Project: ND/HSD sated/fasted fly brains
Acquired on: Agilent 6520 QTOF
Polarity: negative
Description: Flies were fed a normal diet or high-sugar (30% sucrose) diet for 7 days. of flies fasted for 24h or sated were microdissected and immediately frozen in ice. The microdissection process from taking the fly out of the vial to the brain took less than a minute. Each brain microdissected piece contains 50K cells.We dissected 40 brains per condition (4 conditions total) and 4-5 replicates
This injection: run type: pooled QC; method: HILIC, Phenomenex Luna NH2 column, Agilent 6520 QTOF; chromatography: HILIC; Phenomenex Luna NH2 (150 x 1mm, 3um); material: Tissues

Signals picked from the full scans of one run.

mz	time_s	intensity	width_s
217.087	1124	9.2e2	4
577.819	1124	8.0e2	9
164.011	1125	2.1e3	7
366.983	1125	1.3e3	8
440.873	1125	1.2e3	33
333.022	1125	8.1e2	6
173.107	1125	7.9e2	23
260.919	1125	7.5e2	11
128.035	1127	9.9e2	7
305.083	1127	8.6e2	7
504.076	1128	1.3e3	7
59.015	1129	1.4e3	13
132.031	1130	1.8e3	11
369.987	1130	1.3e3	9
189.061	1130	1.1e3	7
157.122	1130	8.8e2	7
58.031	1130	8.1e2	10
171.140	1130	7.7e2	30
278.016	1130	7.4e2	9
112.040	1132	1.9e3	12
387.042	1132	1.4e3	6
385.960	1133	7.2e2	9
210.914	1134	1.0e3	9
373.999	1134	7.7e2	11
503.958	1135	1.2e3	14
138.940	1136	7.6e2	21
421.077	1137	7.4e2	6
73.035	1138	8.5e2	7
59.021	1139	9.9e2	8
279.046	1141	9.3e2	5
272.896	1141	8.0e2	6
235.999	1142	1.9e3	9
74.031	1142	1.5e3	10
210.922	1142	1.4e3	6
270.887	1142	8.9e2	10
588.955	1142	8.5e2	10
329.035	1143	1.7e3	13
313.977	1143	1.1e3	12
538.963	1143	7.4e2	14
313.983	1144	1.0e3	10
392.956	1144	9.6e2	9
257.935	1144	9.3e2	7
398.875	1144	7.9e2	8
462.951	1144	7.2e2	7
534.822	1145	8.4e2	6
248.989	1146	1.5e3	9
576.958	1146	1.2e3	7
384.978	1146	1.1e3	7
437.062	1146	9.5e2	5
506.961	1147	1.1e3	8
193.988	1147	1.0e3	7
524.976	1147	8.9e2	9
307.001	1148	2.2e3	5
336.999	1148	2.0e3	6
422.974	1148	1.2e3	6
210.922	1148	1.1e3	7
397.869	1148	1.1e3	20
534.812	1148	9.3e2	6
232.015	1148	8.3e2	5
428.991	1149	2.3e3	9
370.878	1149	1.7e3	9
351.012	1149	1.5e3	8
306.080	1149	1.1e3	8
337.904	1150	2.2e3	12
488.963	1150	1.2e3	7
122.038	1150	8.9e2	7
198.958	1150	7.7e2	4
628.057	1151	9.2e2	13
430.845	1151	8.2e2	11
192.912	1151	7.4e2	6
408.875	1152	1.4e3	5
356.993	1152	1.2e3	8
257.928	1152	9.7e2	6
452.877	1153	1.4e3	11
438.967	1153	9.8e2	9
296.927	1153	9.6e2	9
412.836	1153	9.3e2	14
500.844	1153	7.7e2	8
278.912	1153	7.2e2	8
253.916	1155	2.2e3	12
290.872	1155	2.2e3	10
434.868	1155	1.0e3	11
356.990	1155	9.2e2	8
196.916	1155	8.8e2	7
350.840	1156	1.7e3	9
216.912	1156	1.2e3	8
523.046	1156	1.2e3	8
338.969	1156	7.7e2	14
512.842	1156	7.2e2	5
356.890	1157	1.7e3	10
176.931	1157	1.4e3	12
134.917	1157	1.4e3	8
350.898	1157	1.3e3	6
374.882	1157	8.0e2	8
236.989	1157	7.6e2	6
238.980	1158	8.7e2	9
308.883	1158	7.4e2	8
294.891	1159	1.4e3	19
349.904	1159	9.1e2	15
388.969	1159	8.7e2	17
